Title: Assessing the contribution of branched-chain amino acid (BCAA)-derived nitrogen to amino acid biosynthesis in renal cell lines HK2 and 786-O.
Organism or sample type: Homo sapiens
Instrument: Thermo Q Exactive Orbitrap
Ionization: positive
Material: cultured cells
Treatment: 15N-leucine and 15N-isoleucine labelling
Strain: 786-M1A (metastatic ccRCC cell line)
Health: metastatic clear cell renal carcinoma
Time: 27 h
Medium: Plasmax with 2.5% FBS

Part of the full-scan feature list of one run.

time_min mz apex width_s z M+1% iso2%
15.21 148.109 1.2e5 13 - - -
15.21 99.091 1.1e5 14 - - -
15.24 358.199 8.7e5 13 1 12 -
15.24 129.102 3.2e5 18 - - -
15.24 236.072 2.4e5 75 - - -
15.24 212.086 1.6e5 77 - - -
15.24 712.932 8.9e4 10 - - -
15.26 80.049 8.8e4 191 - - -
15.26 174.112 8.8e4 189 - - -
15.30 523.996 1.8e5 66 - - -
15.32 212.126 1.1e5 105 - - -
15.32 92.070 1.0e5 193 - - -
15.32 130.049 8.3e4 47 - - -
15.34 212.105 1.6e5 137 - - -
15.34 146.081 1.1e5 199 - - -
15.34 111.055 9.4e4 194 - - -
15.36 131.117 9.6e4 197 - - -
15.41 242.157 1.4e5 211 - - -
15.41 303.213 1.3e5 22 - - -
15.41 706.224 9.8e4 12 - - -
15.43 245.149 8.2e4 189 - - -
15.45 716.302 1.1e5 14 - - -
15.45 621.940 9.9e4 34 - - -
15.47 141.050 2.0e5 194 - - -
15.49 618.196 8.9e4 9 - - -
15.51 716.219 1.1e5 18 - - -
15.51 617.819 1.1e5 8 - - -
15.51 711.358 9.5e4 34 - - -
15.56 238.897 2.0e5 138 - - -
15.56 115.075 1.0e5 197 - - -
15.58 712.219 9.1e4 17 - - -
15.58 264.252 8.3e4 30 - - -
15.58 103.086 8.0e4 185 - - -
15.60 617.946 1.6e5 57 - - -
15.62 176.115 2.0e5 14 - - -
15.66 619.068 1.8e5 8 - - -
15.66 257.148 1.2e5 191 - - -
15.66 171.959 8.1e4 98 - - -
15.68 252.163 2.8e5 15 - - -
15.68 233.149 9.8e4 194 - - -
15.73 707.077 2.0e5 18 - - -
15.75 252.664 8.3e4 11 - - -
15.77 203.222 2.4e5 195 - - -
15.77 710.501 1.3e5 72 - - -
15.77 85.051 1.3e5 209 - - -
15.77 213.159 1.1e5 123 - - -
15.80 260.879 1.7e5 173 - - -
15.82 711.215 8.6e4 13 - - -
15.82 329.024 8.3e4 18 - - -
15.84 621.939 9.9e4 12 - - -
15.84 137.079 8.8e4 178 - - -
15.87 237.910 1.0e5 197 - - -
15.89 252.996 7.3e5 406 - - -
15.89 161.096 8.3e4 133 - - -
15.89 619.318 8.2e4 18 - - -
15.91 709.788 1.0e5 22 - - -
15.91 190.137 8.8e4 13 - - -
15.91 153.090 8.4e4 204 - - -
15.93 125.038 1.2e5 191 - - -
15.93 134.081 8.8e4 182 - - -
15.95 139.050 1.6e5 150 - - -
15.95 619.194 1.4e5 17 - - -
15.95 707.364 1.1e5 26 - - -
15.95 617.821 8.1e4 16 2 107 -
15.99 98.984 8.9e5 191 - - -
15.99 326.850 1.1e5 158 - - -
16.01 283.164 1.1e5 209 - - -
16.06 168.122 1.0e5 195 - - -
16.08 157.028 2.7e5 186 - - -
16.08 622.064 1.0e5 14 - - -
16.08 164.091 1.0e5 186 - - -
16.10 219.189 3.8e5 44 - - -
16.10 147.162 2.9e5 205 - - -
16.10 326.987 8.6e4 185 - - -
16.10 622.190 8.5e4 23 - - -
16.10 618.071 8.2e4 9 - - -
16.12 123.040 7.3e5 246 - - -
16.12 173.091 1.0e5 205 - - -
16.12 328.984 8.4e4 194 - - -
16.14 170.096 9.9e4 207 - - -
16.16 711.215 1.2e5 23 - - -
16.18 162.112 1.5e5 9 - - -
16.18 188.127 1.2e5 200 - - -
16.18 216.018 8.3e4 42 - - -
16.21 217.106 7.9e5 403 - - -
16.21 310.234 2.8e5 209 - - -
16.21 160.180 2.2e5 199 - - -
16.21 173.081 1.3e5 204 - - -
16.23 132.101 1.2e5 196 - - -
16.25 181.047 8.0e4 163 - - -
16.27 151.111 1.2e5 195 - - -
16.31 109.101 1.4e5 197 - - -
16.31 706.222 9.1e4 12 - - -
16.31 304.211 8.5e4 153 - - -
16.34 234.133 2.7e5 205 - - -
16.38 306.253 2.1e5 197 - - -
16.40 709.787 1.3e5 10 - - -
16.40 181.028 1.3e5 129 - - -
16.42 236.896 1.1e5 66 - - -
16.42 706.508 9.5e4 13 - - -
16.42 706.365 8.8e4 31 - - -
16.44 202.179 2.2e5 211 - - -
16.44 127.111 1.0e5 189 - - -
16.44 212.985 9.6e4 167 - - -
16.51 710.075 1.4e5 22 - - -
16.51 706.648 1.1e5 10 - - -
16.51 304.936 8.5e4 44 - - -
16.55 618.196 1.4e5 10 2 112 -
16.55 413.265 9.7e4 176 - - -
16.55 109.064 8.4e4 183 - - -
16.57 618.320 1.1e5 6 - - -
16.57 235.153 1.1e5 204 - - -
16.57 111.044 9.7e4 181 - - -
16.59 619.068 1.1e5 24 - - -
16.59 235.168 8.0e4 72 - - -
16.63 180.101 8.8e4 195 - - -
16.66 618.819 1.6e5 24 - - -
16.66 374.061 1.5e5 119 - - -
16.66 223.050 1.3e5 108 - - -
16.66 711.072 1.1e5 41 - - -
16.66 707.077 1.1e5 44 - - -
16.68 332.278 1.7e5 82 - - -
16.68 119.039 9.9e4 112 - - -
16.70 102.127 5.5e5 414 - - -
16.70 174.992 2.7e5 385 - - -
16.70 117.091 1.3e5 197 - - -
16.70 124.041 1.1e5 201 - - -
16.70 707.362 1.0e5 15 - - -
16.72 241.154 9.1e5 401 - - -
16.72 320.242 2.7e5 394 - - -
16.72 253.179 2.7e5 212 - - -
16.72 202.068 1.4e5 76 - - -
16.72 113.059 8.3e4 48 - - -
16.72 329.024 8.2e4 24 - - -
16.74 617.946 1.8e5 5 - - -
16.74 710.218 1.4e5 10 - - -
16.74 247.226 1.2e5 326 - - -
16.74 114.127 8.6e4 110 - - -
16.76 279.158 5.5e5 401 - - -
16.76 169.085 9.7e4 116 - - -
16.79 716.053 9.5e4 10 - - -
16.79 167.012 8.8e4 125 - - -
16.79 304.265 8.6e4 57 - - -
16.81 346.030 4.1e5 335 - - -
16.81 254.993 1.3e5 197 - - -
16.81 252.048 1.2e5 115 - - -
16.81 709.932 1.1e5 27 - - -
16.83 619.193 1.1e5 12 - - -
16.85 344.033 4.3e5 326 - - -
16.85 112.120 2.2e5 204 - - -
16.85 176.989 1.0e5 201 - - -
16.85 304.229 9.0e4 180 - - -
16.85 289.227 8.9e4 190 - - -
16.85 261.241 8.3e4 191 - - -
16.87 88.075 9.2e5 214 - - -
16.89 116.002 1.4e5 150 - - -
16.91 405.198 1.5e5 204 - - -
16.91 348.027 1.4e5 190 - - -
16.91 392.286 1.3e5 197 - - -
16.91 709.788 9.8e4 14 - - -
16.94 327.026 8.1e4 24 - - -
16.96 618.071 1.5e5 8 - - -
16.96 158.117 8.3e4 50 - - -
17.02 177.112 1.1e5 73 - - -
17.04 372.065 1.4e5 123 - - -
17.06 147.168 4.9e5 204 - - -
17.06 710.074 1.2e5 19 - - -
17.06 165.067 1.1e5 186 - - -
17.06 711.357 9.4e4 12 - - -
17.08 707.220 1.3e5 50 - - -
17.08 710.644 1.3e5 19 - - -
17.11 136.075 1.1e6 465 - - -
17.11 143.010 9.5e4 19 - - -
17.11 342.860 8.2e4 55 - - -
17.13 236.112 3.5e5 211 - - -
17.13 232.040 1.9e5 49 - - -
17.13 159.065 1.7e5 200 - - -
17.13 188.091 8.7e4 182 - - -
17.15 182.023 4.8e5 169 - - -
17.15 143.039 3.9e5 105 - - -
17.15 187.999 9.8e4 121 - - -
17.15 254.173 9.7e4 187 - - -
17.15 179.106 8.0e4 104 - - -
17.17 332.998 3.9e5 403 - - -
17.17 166.046 1.2e5 85 - - -
17.17 220.177 9.7e4 207 - - -
17.19 140.997 1.6e5 128 - - -
17.21 325.176 1.5e5 67 - - -
17.21 141.091 1.5e5 205 - - -
17.21 125.096 9.5e4 195 - - -
17.23 252.003 1.0e5 151 - - -
17.23 131.106 8.4e4 186 - - -
17.26 136.112 5.4e5 404 - - -
17.28 179.010 1.1e5 14 - - -
17.30 137.983 6.0e5 15 - - -
17.30 122.006 1.2e5 10 - - -
17.30 228.006 1.1e5 9 - - -
17.30 130.966 1.0e5 40 - - -
17.32 256.058 5.5e5 13 - - -
17.32 316.187 2.5e5 169 1 21 -
